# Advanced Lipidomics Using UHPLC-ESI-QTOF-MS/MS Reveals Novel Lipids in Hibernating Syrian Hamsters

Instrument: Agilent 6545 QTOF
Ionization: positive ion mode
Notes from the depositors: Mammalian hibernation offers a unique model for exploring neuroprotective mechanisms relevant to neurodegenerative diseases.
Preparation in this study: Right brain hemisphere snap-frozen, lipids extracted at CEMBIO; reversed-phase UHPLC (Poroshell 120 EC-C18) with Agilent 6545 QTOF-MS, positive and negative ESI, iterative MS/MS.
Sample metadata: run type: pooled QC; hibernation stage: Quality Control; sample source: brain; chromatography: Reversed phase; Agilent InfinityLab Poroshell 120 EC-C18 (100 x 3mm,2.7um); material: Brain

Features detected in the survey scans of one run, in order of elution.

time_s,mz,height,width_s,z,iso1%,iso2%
526,674.512,3.2e3,12,1,49,15
526,742.598,1.5e3,7,-,-,-
526,458.324,1.5e3,12,1,43,-
526,781.584,1.3e3,8,-,-,-
526,1548.075,1.3e3,9,1,109,57
526,812.501,1.3e3,10,1,62,-
526,802.558,1.1e3,24,-,-,-
526,165.055,8.5e2,73,-,-,-
527,776.626,5.2e3,11,1,48,-
527,818.604,4.7e3,9,1,53,20
527,837.614,2.1e3,10,-,-,-
527,860.497,1.7e3,12,1,48,-
527,864.574,1.1e3,18,-,-,-
527,926.504,1.1e3,11,1,47,-
527,228.179,9.8e2,33,-,-,-
527,876.657,9.8e2,10,1,70,-
527,804.554,9.7e2,13,-,-,-
527,515.347,9.5e2,38,-,-,-
527,226.134,8.8e2,78,-,-,-
527,573.461,8.5e2,73,-,-,-
528,782.556,8.9e3,8,1,50,-
528,868.653,6.9e3,9,1,55,18
528,813.618,6.6e3,9,1,51,14
528,892.653,6.2e3,11,1,53,18
528,848.583,3.2e3,11,1,55,-
528,1006.455,1.8e3,13,1,66,31
528,564.534,1.7e3,10,1,43,-
528,582.546,1.5e3,11,1,51,-
528,770.590,9.6e2,10,-,-,-
528,316.234,9.0e2,61,-,-,-
528,801.548,8.8e2,9,-,-,-
528,824.538,8.4e2,12,-,-,-
528,471.322,7.8e2,17,-,-,-
529,437.352,2.8e3,34,-,-,-
529,741.598,2.4e3,32,-,-,-
529,415.274,2.1e3,27,-,-,-
529,430.292,1.8e3,25,-,-,-
529,800.594,1.6e3,10,1,49,-
529,806.646,1.2e3,9,1,46,-
529,104.992,9.4e2,80,-,-,-
529,786.502,8.8e2,13,-,-,-
530,742.539,8.0e3,11,-,-,-
530,824.592,3.7e3,9,1,59,22
530,138.128,1.8e3,102,-,-,-
530,461.286,1.3e3,89,-,-,-
530,856.583,9.3e2,16,-,-,-
530,860.616,9.1e2,15,-,-,-
530,916.497,8.4e2,13,1,59,-
531,788.527,5.7e3,8,1,48,-
531,850.642,3.0e3,17,-,-,-
531,784.665,2.0e3,9,1,50,-
531,124.112,1.8e3,102,-,-,-
531,805.585,1.5e3,6,-,-,-
531,184.170,1.3e3,78,-,-,-
531,864.621,8.5e2,12,-,-,-
531,116.144,8.0e2,100,-,-,-
531,405.368,7.9e2,46,-,-,-
532,153.139,2.9e3,107,-,-,-
532,638.608,1.0e3,21,-,-,-
532,453.398,9.9e2,108,-,-,-
532,826.674,8.7e2,13,-,-,-
532,477.368,8.1e2,71,-,-,-
532,400.291,7.6e2,56,-,-,-
533,239.149,3.1e3,108,-,-,-
533,810.504,2.9e3,9,1,47,-
533,456.286,8.8e2,98,-,-,-
533,664.457,7.8e2,84,-,-,-
533,208.133,7.6e2,50,-,-,-
534,772.525,7.0e3,10,1,50,-
534,794.507,3.0e3,10,1,44,-
534,449.337,2.4e3,76,-,-,-
534,585.446,1.4e3,25,1,55,-
534,287.208,9.7e2,98,-,-,-
534,810.700,8.6e2,21,1,56,-
535,563.467,1.2e3,15,-,-,-
535,327.381,7.9e2,80,-,-,-
536,621.520,4.9e3,17,-,-,-
536,363.310,7.6e2,58,-,-,-
537,822.601,1.7e3,14,1,58,-
537,178.125,1.2e3,19,-,-,-
537,601.474,9.2e2,60,-,-,-
537,463.316,7.9e2,80,-,-,-
538,730.537,2.8e3,13,1,52,-
538,956.439,2.0e3,8,1,51,-
538,876.500,1.3e3,13,-,-,-
538,1098.011,8.8e2,7,1,88,-
538,279.093,7.9e2,61,-,-,-
539,850.494,4.1e3,8,1,43,17
539,576.475,3.8e3,9,1,36,16
539,807.599,3.5e3,9,-,-,-
539,103.131,2.1e3,101,-,-,-
539,622.524,2.1e3,15,1,31,-
539,810.484,1.7e3,6,1,54,-
539,1448.045,1.6e3,7,1,108,54
539,752.602,1.3e3,14,-,-,-
539,424.340,1.2e3,5,-,-,-
539,327.202,9.9e2,107,-,-,-
539,808.484,9.2e2,9,1,61,-
539,853.470,9.2e2,7,-,-,-
539,866.483,9.1e2,8,-,-,-
